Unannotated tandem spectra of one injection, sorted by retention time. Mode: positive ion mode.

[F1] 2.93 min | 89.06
BEGIN PEAKS
87.005;999
END PEAKS

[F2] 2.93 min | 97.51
BEGIN PEAKS
86.007;999
88.953;137
90.948;51
END PEAKS

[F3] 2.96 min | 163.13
BEGIN PEAKS
80.946;183
98.956;57
116.966;184
139.982;999
END PEAKS

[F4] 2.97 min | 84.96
BEGIN PEAKS
84.960;999
85.029;194
85.051;20
85.066;67
END PEAKS

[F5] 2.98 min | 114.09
BEGIN PEAKS
90.948;960
91.001;44
96.081;40
108.959;65
114.092;999
END PEAKS

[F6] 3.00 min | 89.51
BEGIN PEAKS
87.005;999
END PEAKS

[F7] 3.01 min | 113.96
BEGIN PEAKS
90.948;999
91.002;53
96.081;63
108.958;67
113.964;606
END PEAKS

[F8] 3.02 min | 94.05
BEGIN PEAKS
80.035;309
80.946;47
82.014;999
84.084;47
END PEAKS

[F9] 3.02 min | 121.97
BEGIN PEAKS
80.946;999
98.956;223
116.966;976
121.966;45
END PEAKS

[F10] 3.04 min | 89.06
BEGIN PEAKS
87.005;999
END PEAKS

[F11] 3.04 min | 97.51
BEGIN PEAKS
86.007;999
88.953;65
90.948;79
END PEAKS

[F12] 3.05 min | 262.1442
BEGIN PEAKS
120.045;999
123.081;76
141.091;93
149.023;57
151.075;196
216.138;237
END PEAKS

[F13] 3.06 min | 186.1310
BEGIN PEAKS
86.097;54
93.037;235
95.016;88
107.053;68
121.068;42
127.094;119
145.104;264
162.907;51
163.115;999
END PEAKS

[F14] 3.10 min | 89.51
BEGIN PEAKS
87.005;999
END PEAKS

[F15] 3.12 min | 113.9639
BEGIN PEAKS
90.948;999
96.081;51
108.959;68
113.964;590
END PEAKS

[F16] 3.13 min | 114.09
BEGIN PEAKS
90.948;787
96.081;40
108.959;53
114.092;999
END PEAKS

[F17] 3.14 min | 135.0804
BEGIN PEAKS
89.060;76
91.055;142
93.070;429
95.049;504
105.070;75
107.049;999
107.086;990
135.080;988
END PEAKS

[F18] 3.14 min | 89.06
BEGIN PEAKS
87.005;999
END PEAKS

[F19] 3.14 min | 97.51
BEGIN PEAKS
80.058;40
86.007;999
87.889;41
88.953;48
90.948;107
END PEAKS

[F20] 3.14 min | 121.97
BEGIN PEAKS
80.946;901
88.024;65
98.956;234
116.966;999
END PEAKS

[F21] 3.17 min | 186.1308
BEGIN PEAKS
93.037;263
95.016;106
107.053;101
121.068;60
127.094;137
145.104;357
162.907;42
163.115;999
END PEAKS

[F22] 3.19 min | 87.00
BEGIN PEAKS
87.005;743
87.045;999
87.080;56
87.092;57
END PEAKS

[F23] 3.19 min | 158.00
BEGIN PEAKS
97.008;276
102.092;188
106.992;999
125.003;984
END PEAKS

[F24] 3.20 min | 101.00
BEGIN PEAKS
83.050;999
89.002;355
98.008;125
END PEAKS

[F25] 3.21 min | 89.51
BEGIN PEAKS
87.005;999
END PEAKS

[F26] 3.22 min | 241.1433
BEGIN PEAKS
81.070;201
95.086;176
97.029;163
105.070;132
107.086;191
119.086;294
123.081;205
123.117;166
133.065;242
133.102;145
135.117;362
145.101;403
149.133;164
159.117;218
163.111;999
177.128;277
181.122;443
187.112;219
194.943;276
205.122;317
217.959;146
223.132;333
END PEAKS

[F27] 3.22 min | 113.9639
BEGIN PEAKS
90.948;999
96.081;49
108.959;70
113.964;533
END PEAKS

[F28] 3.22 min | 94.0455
BEGIN PEAKS
80.035;385
82.014;999
82.476;50
82.538;70
END PEAKS

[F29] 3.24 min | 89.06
BEGIN PEAKS
87.005;999
END PEAKS

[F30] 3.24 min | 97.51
BEGIN PEAKS
86.007;999
88.953;157
90.948;73
END PEAKS

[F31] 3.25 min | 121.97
BEGIN PEAKS
80.946;979
98.956;235
116.966;999
121.966;73
END PEAKS

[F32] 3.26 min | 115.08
BEGIN PEAKS
90.948;75
91.949;75
92.000;149
97.065;999
END PEAKS

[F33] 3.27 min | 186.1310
BEGIN PEAKS
93.037;253
95.016;113
107.053;85
127.094;100
145.104;322
163.115;999
END PEAKS

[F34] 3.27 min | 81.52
BEGIN PEAKS
81.018;999
81.045;69
81.070;773
END PEAKS

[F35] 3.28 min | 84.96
BEGIN PEAKS
84.960;999
85.029;163
85.051;19
85.065;89
END PEAKS

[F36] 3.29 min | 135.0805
BEGIN PEAKS
93.070;288
95.050;405
105.071;98
107.049;978
107.086;999
127.938;59
133.135;64
135.080;913
END PEAKS

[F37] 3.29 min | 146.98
BEGIN PEAKS
84.960;61
105.954;169
119.086;52
123.964;999
124.015;126
END PEAKS

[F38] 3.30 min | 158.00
BEGIN PEAKS
97.008;283
102.092;165
106.992;999
125.003;981
END PEAKS

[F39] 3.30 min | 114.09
BEGIN PEAKS
90.948;719
91.002;34
96.081;45
108.959;48
114.092;999
END PEAKS

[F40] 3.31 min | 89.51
BEGIN PEAKS
87.005;999
END PEAKS

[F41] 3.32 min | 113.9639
BEGIN PEAKS
90.948;999
91.001;56
96.081;61
108.958;69
113.964;574
END PEAKS

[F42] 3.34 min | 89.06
BEGIN PEAKS
87.005;999
END PEAKS

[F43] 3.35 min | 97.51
BEGIN PEAKS
86.007;999
88.953;170
90.948;89
END PEAKS

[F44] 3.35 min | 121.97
BEGIN PEAKS
80.946;999
98.956;227
116.966;964
END PEAKS

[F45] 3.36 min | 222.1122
BEGIN PEAKS
82.066;360
94.065;136
95.049;90
110.060;438
113.060;150
120.081;65
138.055;999
148.112;388
176.107;56
194.117;923
222.112;130
END PEAKS

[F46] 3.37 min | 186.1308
BEGIN PEAKS
93.037;272
95.016;112
107.053;88
121.068;50
127.094;96
145.104;296
163.115;999
END PEAKS

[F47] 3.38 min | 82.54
BEGIN PEAKS
80.035;999
82.537;272
END PEAKS

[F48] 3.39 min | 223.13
BEGIN PEAKS
110.061;54
138.055;223
139.039;131
139.058;106
149.023;978
149.115;64
176.981;68
177.054;90
195.120;130
223.130;999
END PEAKS

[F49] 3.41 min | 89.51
BEGIN PEAKS
87.005;999
END PEAKS

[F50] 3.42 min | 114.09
BEGIN PEAKS
90.948;786
91.001;33
96.081;47
108.959;63
114.092;999
END PEAKS

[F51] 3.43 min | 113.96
BEGIN PEAKS
90.948;999
91.001;47
96.081;41
108.959;75
113.964;632
END PEAKS

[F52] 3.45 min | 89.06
BEGIN PEAKS
87.005;999
END PEAKS

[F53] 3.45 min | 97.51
BEGIN PEAKS
86.007;999
88.953;90
90.948;87
END PEAKS

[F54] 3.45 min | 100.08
BEGIN PEAKS
82.066;6
82.074;21
83.086;148
86.004;37
88.005;79
89.002;116
97.010;23
98.008;37
100.076;999
END PEAKS

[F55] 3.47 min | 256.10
BEGIN PEAKS
165.070;60
182.096;731
210.091;403
228.102;999
END PEAKS

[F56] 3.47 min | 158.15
BEGIN PEAKS
84.960;21
97.008;117
102.092;231
106.992;448
125.003;509
158.154;999
END PEAKS

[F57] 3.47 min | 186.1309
BEGIN PEAKS
93.037;253
95.016;111
107.053;101
121.068;48
127.094;100
145.104;273
163.115;999
181.126;46
END PEAKS

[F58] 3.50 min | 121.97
BEGIN PEAKS
80.946;999
88.024;77
98.956;247
116.966;922
121.967;46
END PEAKS

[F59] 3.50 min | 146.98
BEGIN PEAKS
84.960;67
91.055;42
105.954;165
119.086;63
123.964;999
124.015;117
END PEAKS

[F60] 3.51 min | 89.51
BEGIN PEAKS
87.005;999
END PEAKS

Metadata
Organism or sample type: Streptomyces albus
MS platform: Q Exactive
Preparation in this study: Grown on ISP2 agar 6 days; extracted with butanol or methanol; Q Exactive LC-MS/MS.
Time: 6 days
Extract: methanol
Strain: J1074
Medium: ISP2 agar
Data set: Streptomyces albus J1074
